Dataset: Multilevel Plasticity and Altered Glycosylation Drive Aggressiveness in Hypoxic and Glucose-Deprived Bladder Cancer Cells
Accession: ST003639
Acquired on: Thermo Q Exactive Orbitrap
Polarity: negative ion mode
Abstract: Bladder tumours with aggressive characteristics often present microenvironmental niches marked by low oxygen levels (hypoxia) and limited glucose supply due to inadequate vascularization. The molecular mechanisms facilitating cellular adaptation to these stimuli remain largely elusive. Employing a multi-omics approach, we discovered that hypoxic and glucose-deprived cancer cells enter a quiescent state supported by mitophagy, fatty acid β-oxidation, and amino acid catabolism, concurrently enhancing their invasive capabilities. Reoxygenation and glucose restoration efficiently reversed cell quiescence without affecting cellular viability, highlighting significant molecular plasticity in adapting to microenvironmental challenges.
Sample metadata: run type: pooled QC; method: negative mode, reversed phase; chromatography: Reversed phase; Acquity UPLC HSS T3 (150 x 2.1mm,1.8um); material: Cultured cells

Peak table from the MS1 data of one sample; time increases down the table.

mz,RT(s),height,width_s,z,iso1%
296.8311,278,8.0e4,78,-,-
362.8759,278,6.9e4,7,-,-
324.7917,278,6.6e4,12,-,-
176.9602,279,1.7e5,193,-,-
193.9108,279,8.8e4,86,-,-
283.2650,279,6.7e4,22,-,-
238.9160,280,2.5e5,312,-,-
483.8082,280,1.3e5,237,-,-
318.9078,280,7.3e4,94,-,-
332.7956,280,6.2e4,21,-,-
424.7848,282,7.7e4,12,-,-
322.9177,282,7.7e4,61,-,-
108.9878,282,6.7e4,10,-,-
199.8942,282,6.5e4,10,-,-
140.9854,283,4.6e5,489,-,-
330.8080,283,1.6e5,252,-,-
396.7899,284,1.3e5,211,-,-
267.8489,284,9.3e4,256,-,-
335.8822,284,6.0e4,16,-,-
386.8424,286,5.2e5,273,-,-
292.8917,286,1.3e5,182,-,-
190.9354,286,8.2e4,38,-,-
159.0658,287,7.9e4,68,-,-
266.8859,288,1.3e5,275,-,-
522.7739,288,6.3e4,20,-,-
389.8926,288,6.0e4,22,-,-
359.9948,290,1.6e5,5,-,-
175.9512,290,8.1e4,29,-,-
308.8862,290,8.0e4,56,-,-
316.8702,290,7.7e4,58,-,-
187.8695,290,7.6e4,13,-,-
375.8168,290,7.3e4,25,-,-
229.1448,291,4.2e5,7,-,-
354.8921,291,2.1e5,294,-,-
176.9616,291,1.6e5,17,-,-
449.8488,291,8.9e4,127,-,-
226.9448,291,7.7e4,14,-,-
333.7926,291,7.7e4,7,-,-
326.9045,291,7.7e4,14,-,-
154.9737,291,6.7e4,20,-,-
371.8706,291,6.5e4,14,-,-
296.9825,291,5.9e4,7,-,-
466.8179,292,4.6e5,204,-,-
169.0866,292,1.4e5,60,-,-
241.1451,292,1.3e5,22,-,-
226.9659,292,1.2e5,433,-,-
254.9422,292,8.7e4,98,-,-
80.9737,292,7.7e4,58,-,-
372.9894,292,7.5e4,8,-,-
353.8708,292,6.9e4,10,-,-
456.7891,293,1.6e5,195,-,-
252.9040,293,1.0e5,217,-,-
137.9094,293,9.6e4,278,-,-
101.9509,295,2.6e5,378,-,-
147.9384,295,1.9e5,288,-,-
354.8680,295,1.9e5,169,-,-
397.0272,295,1.3e5,7,-,-
230.9642,295,8.7e4,20,-,-
165.9394,295,8.7e4,54,-,-
313.8215,295,8.4e4,34,-,-
299.8254,295,7.8e4,64,-,-
341.8373,295,7.7e4,31,-,-
272.9599,295,7.6e4,8,-,-
149.9124,295,7.2e4,64,-,-
194.9898,295,7.1e4,14,-,-
195.8881,295,6.9e4,35,-,-
199.8942,295,6.5e4,9,-,-
434.8688,296,1.9e5,198,-,-
317.8231,296,1.4e5,229,-,-
309.8681,296,9.0e4,60,-,-
256.1925,297,1.6e5,5,-,-
467.8357,297,1.1e5,182,-,-
222.8636,297,7.4e4,31,-,-
169.8872,297,7.0e4,21,-,-
197.0203,299,1.8e5,7,-,-
79.9562,299,1.3e5,280,-,-
150.9149,299,9.7e4,286,-,-
147.0135,299,7.9e4,26,-,-
187.8692,299,7.3e4,10,-,-
142.8679,299,6.6e4,10,-,-
310.9316,299,6.3e4,18,-,-
124.9828,299,6.3e4,12,-,-
340.8367,300,4.5e5,267,-,-
258.9167,300,4.0e5,348,-,-
224.9794,300,1.5e5,8,-,-
357.8271,300,1.3e5,233,-,-
242.9084,300,1.2e5,294,-,-
316.8154,300,8.6e4,25,-,-
315.8054,300,8.2e4,106,-,-
286.8025,300,5.9e4,8,-,-
154.9468,301,1.0e5,386,-,-
127.1120,301,1.0e5,8,-,-
128.9588,301,9.5e4,449,-,-
518.8332,301,8.4e4,80,-,-
299.8361,303,7.9e4,25,-,-
187.8686,303,6.2e4,13,-,-
139.1121,304,2.4e5,7,-,-
215.1654,304,1.6e5,10,-,-
213.1497,304,1.1e5,8,-,-
322.8918,304,9.8e4,240,-,-
178.9488,305,3.6e5,390,-,-
376.8140,305,1.5e5,259,-,-
338.8415,305,7.2e4,29,-,-
372.9895,305,5.8e4,7,-,-
143.9009,307,2.9e5,316,-,-
176.9611,307,2.1e5,17,-,-
403.8324,307,1.2e5,230,-,-
367.0132,307,1.0e5,7,-,-
157.0235,307,6.6e4,30,-,-
378.8463,308,8.4e4,64,-,-
101.9239,308,7.9e4,107,-,-
227.1292,309,2.3e5,8,-,-
534.8061,309,9.7e4,188,-,-
217.0985,309,9.4e4,229,-,-
115.0755,309,8.7e4,325,-,-
297.1717,310,2.8e5,8,-,-
440.8165,310,1.2e5,266,-,-
190.9353,310,8.8e4,27,-,-
176.9688,310,6.4e4,10,-,-
317.8812,310,5.9e4,12,-,-
339.8398,312,1.1e5,315,-,-
276.8975,312,1.0e5,202,-,-
305.9105,312,8.6e4,80,-,-
482.8119,312,6.9e4,17,-,-
174.8942,312,6.4e4,25,-,-
352.8714,312,6.3e4,16,-,-
149.8867,313,7.1e4,17,-,-
474.2407,314,5.5e5,8,-,-
630.2006,314,4.2e5,6,-,-
187.1338,314,3.9e5,8,-,-
476.2373,314,1.9e5,5,-,-
122.0320,314,8.4e4,176,-,-
218.8814,314,5.9e4,7,-,-
189.8490,314,5.3e4,12,-,-
188.8945,316,2.1e5,325,-,-
213.1498,317,9.5e4,9,-,-
187.8520,317,9.3e4,125,-,-
169.8871,317,6.7e4,8,-,-
387.8430,318,7.1e4,43,-,-
166.0505,320,3.0e5,8,-,-
351.2189,320,2.6e5,7,-,-
102.9224,320,1.6e5,376,-,-
211.1341,320,1.0e5,21,-,-
198.9075,320,8.3e4,58,-,-
180.8618,320,7.4e4,12,-,-
175.9512,320,7.1e4,25,-,-
75.0076,320,5.5e4,8,-,-
196.9210,321,1.7e5,291,-,-
176.9614,321,1.7e5,26,-,-
119.9381,321,7.1e4,18,-,-
368.8446,321,5.8e4,7,-,-
184.8764,322,2.0e5,316,-,-
405.8652,322,9.8e4,271,-,-
186.8734,322,7.1e4,31,-,-
373.0974,325,3.3e5,16,-,-
166.8913,325,2.4e5,171,-,-
214.8607,325,1.6e5,10,-,-
187.8447,325,1.4e5,10,-,-
134.9137,325,9.2e4,105,-,-
265.8780,326,5.5e5,12,-,-
292.8978,326,3.2e5,12,-,-
528.2960,326,3.0e5,7,-,-
652.1827,326,2.5e5,7,-,-
620.1699,326,2.4e5,7,-,-
202.9609,326,1.9e5,114,-,-
139.8721,326,1.9e5,257,-,-
151.9041,326,1.7e5,259,-,-
556.1996,326,1.6e5,5,-,-
267.8751,326,1.5e5,17,-,-
569.2493,326,1.5e5,7,-,-
214.8693,326,1.3e5,277,-,-
248.8877,326,1.3e5,342,-,-
240.8557,326,1.1e5,9,-,-
731.1442,326,1.1e5,5,-,-
121.9058,326,1.0e5,67,-,-
120.8980,326,9.6e4,164,-,-
184.9502,326,9.2e4,68,-,-
178.9200,326,7.4e4,30,-,-
147.0135,326,6.9e4,8,-,-
182.8965,327,5.7e5,328,-,-
601.1833,327,5.3e5,7,1,31
536.2299,327,5.1e5,7,-,-
141.9119,327,4.7e5,315,-,-
125.8982,327,4.3e5,195,-,-
714.1532,327,4.2e5,7,1,27
598.2502,327,4.0e5,8,1,42
730.1256,327,3.0e5,7,-,-
604.1990,327,2.6e5,7,-,-
572.2443,327,2.6e5,7,-,-
179.9217,327,2.6e5,247,-,-
536.2835,327,2.3e5,7,-,-
574.1657,327,2.3e5,8,-,-
590.2546,327,1.8e5,7,-,-
542.2278,327,1.8e5,7,-,-
238.8587,327,1.7e5,9,-,-
568.2312,327,1.4e5,7,-,-
325.8343,327,1.4e5,300,-,-
582.1994,327,1.3e5,5,-,-
591.1557,327,1.2e5,7,-,-
698.1787,327,1.2e5,5,-,-
